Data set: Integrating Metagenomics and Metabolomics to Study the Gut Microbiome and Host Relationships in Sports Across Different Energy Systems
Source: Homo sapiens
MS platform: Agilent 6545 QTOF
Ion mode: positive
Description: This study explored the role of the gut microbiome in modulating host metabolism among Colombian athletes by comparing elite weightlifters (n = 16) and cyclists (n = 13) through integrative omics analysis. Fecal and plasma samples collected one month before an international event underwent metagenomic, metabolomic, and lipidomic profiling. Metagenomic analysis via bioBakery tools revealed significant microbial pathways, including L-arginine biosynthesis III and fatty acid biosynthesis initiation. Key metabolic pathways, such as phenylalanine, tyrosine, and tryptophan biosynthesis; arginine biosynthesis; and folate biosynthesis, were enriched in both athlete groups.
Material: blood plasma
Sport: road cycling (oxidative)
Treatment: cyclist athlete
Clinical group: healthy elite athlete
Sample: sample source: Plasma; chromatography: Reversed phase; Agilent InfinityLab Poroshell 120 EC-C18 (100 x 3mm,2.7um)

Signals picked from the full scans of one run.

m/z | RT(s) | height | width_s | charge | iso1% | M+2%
641.108 | 42 | 2.4e3 | 9 | - | - | -
342.015 | 42 | 1.6e3 | 21 | - | - | -
189.087 | 43 | 3.2e3 | 27 | - | - | -
691.013 | 43 | 3.0e3 | 16 | - | - | -
129.066 | 43 | 2.4e3 | 7 | - | - | -
349.018 | 43 | 2.3e3 | 19 | - | - | -
158.045 | 43 | 1.6e3 | 10 | - | - | -
133.081 | 44 | 3.9e3 | 10 | - | - | -
60.987 | 44 | 2.8e3 | 6 | - | - | -
984.107 | 45 | 3.6e3 | 14 | 1 | 33 | 26
101.057 | 45 | 1.5e3 | 7 | - | - | -
231.056 | 45 | 1.5e3 | 28 | - | - | -
98.984 | 46 | 5.9e3 | 12 | - | - | -
112.100 | 46 | 4.4e3 | 33 | - | - | -
99.092 | 46 | 2.6e3 | 9 | - | - | -
229.998 | 46 | 2.0e3 | 25 | - | - | -
171.022 | 46 | 1.8e3 | 26 | - | - | -
351.013 | 46 | 1.4e3 | 14 | - | - | -
114.997 | 47 | 9.1e3 | 4 | - | - | -
142.086 | 47 | 8.7e3 | 4 | - | - | -
133.008 | 47 | 8.0e3 | 4 | - | - | -
85.029 | 47 | 7.2e3 | 4 | - | - | -
224.128 | 47 | 7.1e3 | 6 | - | - | -
130.086 | 47 | 5.5e3 | 4 | - | - | -
243.006 | 47 | 4.5e3 | 34 | - | - | -
161.088 | 47 | 4.3e3 | 5 | - | - | -
230.159 | 47 | 3.8e3 | 5 | - | - | -
133.032 | 47 | 3.8e3 | 3 | - | - | -
130.050 | 47 | 3.5e3 | 14 | - | - | -
640.107 | 47 | 2.3e3 | 13 | - | - | -
98.097 | 47 | 2.1e3 | 3 | - | - | -
262.129 | 47 | 1.8e3 | 5 | - | - | -
139.003 | 47 | 1.7e3 | 4 | - | - | -
300.025 | 47 | 1.5e3 | 17 | - | - | -
258.030 | 47 | 1.4e3 | 22 | - | - | -
70.065 | 47 | 1.3e3 | 8 | - | - | -
113.034 | 48 | 5.1e3 | 3 | - | - | -
241.155 | 48 | 4.7e3 | 9 | - | - | -
111.008 | 48 | 2.8e3 | 6 | - | - | -
157.006 | 48 | 2.0e3 | 14 | - | - | -
182.081 | 49 | 8.8e3 | 3 | - | - | -
103.055 | 49 | 8.6e3 | 6 | 1 | 10 | -
109.065 | 49 | 8.0e3 | 3 | - | - | -
527.083 | 49 | 6.9e3 | 4 | - | - | -
137.060 | 49 | 6.1e3 | 4 | - | - | -
819.173 | 49 | 4.8e3 | 3 | - | - | -
117.057 | 49 | 4.7e3 | 3 | - | - | -
105.045 | 49 | 3.3e3 | 4 | - | - | -
91.055 | 49 | 2.2e3 | 6 | - | - | -
121.074 | 49 | 1.7e3 | 8 | - | - | -
135.068 | 49 | 1.3e3 | 5 | - | - | -
236.095 | 49 | 1.3e3 | 14 | - | - | -
113.107 | 50 | 1.8e3 | 10 | - | - | -
172.029 | 50 | 1.3e3 | 16 | - | - | -
647.022 | 51 | 1.3e3 | 22 | - | - | -
114.075 | 53 | 5.3e3 | 21 | - | - | -
86.096 | 53 | 1.5e3 | 13 | - | - | -
303.025 | 54 | 3.6e3 | 39 | - | - | -
136.040 | 54 | 2.8e3 | 5 | - | - | -
154.050 | 54 | 2.6e3 | 5 | - | - | -
108.044 | 54 | 2.2e3 | 5 | - | - | -
153.066 | 55 | 6.2e3 | 4 | - | - | -
276.145 | 55 | 5.0e3 | 5 | - | - | -
692.018 | 55 | 3.2e3 | 37 | 1 | 49 | -
257.113 | 55 | 1.9e3 | 5 | - | - | -
158.963 | 55 | 1.4e3 | 24 | - | - | -
477.104 | 56 | 8.3e3 | 6 | 1 | 18 | -
174.009 | 56 | 2.1e3 | 21 | - | - | -
344.014 | 56 | 2.0e3 | 4 | - | - | -
142.087 | 57 | 3.8e3 | 8 | - | - | -
97.076 | 57 | 2.1e3 | 28 | - | - | -
317.117 | 57 | 1.7e3 | 5 | - | - | -
315.113 | 59 | 5.6e3 | 22 | - | - | -
159.065 | 59 | 2.7e3 | 6 | - | - | -
144.103 | 60 | 2.9e3 | 6 | - | - | -
85.029 | 60 | 1.7e3 | 6 | - | - | -
114.935 | 61 | 1.3e3 | 8 | - | - | -
262.166 | 62 | 3.9e3 | 7 | 1 | 19 | -
166.073 | 64 | 2.5e3 | 7 | - | - | -
108.913 | 65 | 1.5e3 | 5 | - | - | -
293.131 | 66 | 7.7e3 | 21 | - | - | -
99.959 | 67 | 1.6e3 | 17 | - | - | -
90.903 | 67 | 1.4e3 | 18 | - | - | -
170.914 | 69 | 1.7e3 | 18 | - | - | -
102.947 | 70 | 1.7e3 | 5 | - | - | -
100.956 | 70 | 1.4e3 | 5 | - | - | -
151.062 | 71 | 4.4e3 | 7 | - | - | -
132.088 | 73 | 7.1e3 | 7 | - | - | -
247.123 | 73 | 1.4e3 | 17 | - | - | -
60.987 | 76 | 7.4e3 | 362 | - | - | -
367.150 | 77 | 1.6e3 | 6 | - | - | -
194.104 | 78 | 1.2e3 | 7 | - | - | -
118.097 | 79 | 1.3e3 | 38 | - | - | -
146.060 | 80 | 6.8e3 | 6 | 1 | 12 | -
120.044 | 80 | 3.3e3 | 8 | - | - | -
209.093 | 80 | 2.3e3 | 7 | - | - | -
192.066 | 80 | 1.8e3 | 6 | - | - | -
174.055 | 80 | 1.7e3 | 7 | - | - | -
136.076 | 81 | 6.0e3 | 6 | - | - | -
112.051 | 81 | 2.3e3 | 7 | - | - | -
117.057 | 82 | 2.0e3 | 8 | - | - | -
119.090 | 82 | 1.6e3 | 11 | - | - | -
93.070 | 82 | 1.3e3 | 9 | - | - | -
131.049 | 83 | 8.6e3 | 6 | - | - | -
105.070 | 83 | 6.1e3 | 5 | - | - | -
121.065 | 83 | 4.5e3 | 8 | - | - | -
511.089 | 83 | 3.4e3 | 6 | 1 | 47 | -
104.078 | 83 | 2.5e3 | 5 | - | - | -
149.060 | 83 | 2.1e3 | 6 | - | - | -
104.086 | 83 | 1.3e3 | 5 | - | - | -
106.065 | 83 | 1.3e3 | 5 | - | - | -
121.105 | 84 | 5.9e3 | 6 | - | - | -
104.070 | 84 | 2.7e3 | 8 | - | - | -
79.055 | 84 | 2.5e3 | 8 | - | - | -
302.038 | 85 | 1.3e3 | 19 | - | - | -
137.046 | 87 | 1.4e3 | 8 | - | - | -
132.098 | 90 | 2.3e3 | 32 | 1 | 14 | -
99.967 | 91 | 1.3e3 | 397 | - | - | -
72.954 | 92 | 2.3e3 | 459 | - | - | -
72.946 | 92 | 2.3e3 | 94 | - | - | -
67.999 | 92 | 1.6e3 | 9 | - | - | -
315.129 | 93 | 1.5e3 | 22 | - | - | -
73.945 | 95 | 7.2e3 | 64 | - | - | -
122.054 | 95 | 1.6e3 | 12 | - | - | -
132.077 | 97 | 3.2e3 | 31 | - | - | -
220.118 | 98 | 1.4e3 | 7 | - | - | -
293.145 | 99 | 1.9e3 | 26 | - | - | -
73.937 | 100 | 1.3e3 | 7 | - | - | -
160.085 | 101 | 7.1e3 | 22 | - | - | -
181.072 | 101 | 2.4e3 | 8 | - | - | -
222.112 | 101 | 1.7e3 | 21 | - | - | -
160.096 | 102 | 3.1e3 | 11 | - | - | -
290.160 | 103 | 1.8e3 | 8 | - | - | -
85.945 | 105 | 2.2e3 | 23 | - | - | -
924.015 | 106 | 4.0e3 | 291 | - | - | -
180.088 | 107 | 5.2e3 | 8 | - | - | -
384.116 | 107 | 2.1e3 | 7 | - | - | -
75.973 | 107 | 1.3e3 | 14 | - | - | -
88.932 | 108 | 7.5e3 | 89 | - | - | -
232.154 | 111 | 7.1e3 | 7 | - | - | -
75.946 | 112 | 2.7e3 | 33 | - | - | -
97.008 | 112 | 2.2e3 | 37 | - | - | -
173.081 | 112 | 1.4e3 | 7 | - | - | -
113.964 | 116 | 3.0e3 | 29 | - | - | -
87.924 | 116 | 1.7e3 | 17 | - | - | -
128.951 | 116 | 1.3e3 | 13 | - | - | -
70.942 | 118 | 3.0e3 | 5 | - | - | -
98.060 | 119 | 3.8e3 | 6 | - | - | -
143.118 | 119 | 1.4e3 | 7 | - | - | -
232.155 | 120 | 4.2e3 | 7 | - | - | -
71.940 | 123 | 2.9e3 | 32 | - | - | -
149.061 | 125 | 1.3e3 | 12 | - | - | -
195.114 | 129 | 4.2e3 | 6 | - | - | -
165.055 | 129 | 1.6e3 | 6 | - | - | -
88.951 | 129 | 1.6e3 | 34 | - | - | -
128.951 | 130 | 1.5e3 | 5 | - | - | -
55.935 | 131 | 2.9e3 | 55 | - | - | -
74.060 | 132 | 1.7e3 | 5 | - | - | -
135.044 | 133 | 4.4e3 | 107 | - | - | -
106.942 | 134 | 2.7e3 | 14 | - | - | -
93.984 | 134 | 2.3e3 | 58 | - | - | -
67.999 | 134 | 1.5e3 | 7 | - | - | -
293.118 | 134 | 1.4e3 | 10 | - | - | -
73.938 | 134 | 1.4e3 | 23 | - | - | -
132.044 | 136 | 1.2e3 | 4 | - | - | -
89.940 | 137 | 2.9e3 | 11 | - | - | -
90.948 | 138 | 8.9e3 | 321 | - | - | -
75.974 | 138 | 1.5e3 | 22 | - | - | -
181.072 | 140 | 6.3e3 | 6 | - | - | -
959.964 | 140 | 1.4e3 | 19 | 1 | 32 | -
124.051 | 141 | 6.2e3 | 5 | - | - | -
114.091 | 141 | 5.9e3 | 5 | - | - | -
202.087 | 141 | 1.4e3 | 4 | - | - | -
79.007 | 141 | 1.4e3 | 78 | - | - | -
184.075 | 141 | 1.3e3 | 5 | - | - | -
87.925 | 143 | 1.6e3 | 6 | - | - | -
143.095 | 145 | 4.8e3 | 6 | - | - | -
116.049 | 146 | 6.8e3 | 5 | - | - | -
127.054 | 146 | 5.5e3 | 5 | - | - | -
550.099 | 146 | 4.2e3 | 6 | 1 | 37 | -
409.187 | 146 | 3.4e3 | 5 | 1 | 29 | -
140.050 | 146 | 3.3e3 | 4 | - | - | -
128.049 | 146 | 2.9e3 | 5 | - | - | -
754.188 | 146 | 2.7e3 | 5 | - | - | -
243.052 | 146 | 2.2e3 | 6 | - | - | -
128.061 | 146 | 1.6e3 | 4 | - | - | -
247.066 | 146 | 1.4e3 | 5 | - | - | -
259.016 | 146 | 1.4e3 | 6 | - | - | -
173.071 | 146 | 1.3e3 | 7 | - | - | -
103.054 | 147 | 6.9e3 | 6 | - | - | -
463.105 | 147 | 5.8e3 | 4 | 1 | 35 | -
105.070 | 147 | 4.0e3 | 5 | - | - | -
141.057 | 147 | 3.6e3 | 5 | - | - | -
77.039 | 147 | 3.4e3 | 7 | - | - | -
157.076 | 147 | 3.4e3 | 5 | - | - | -
147.087 | 147 | 2.9e3 | 4 | - | - | -
160.109 | 147 | 2.3e3 | 6 | - | - | -
637.235 | 147 | 2.2e3 | 4 | 1 | 47 | -
158.084 | 147 | 2.2e3 | 5 | - | - | -
145.107 | 147 | 2.0e3 | 5 | - | - | -
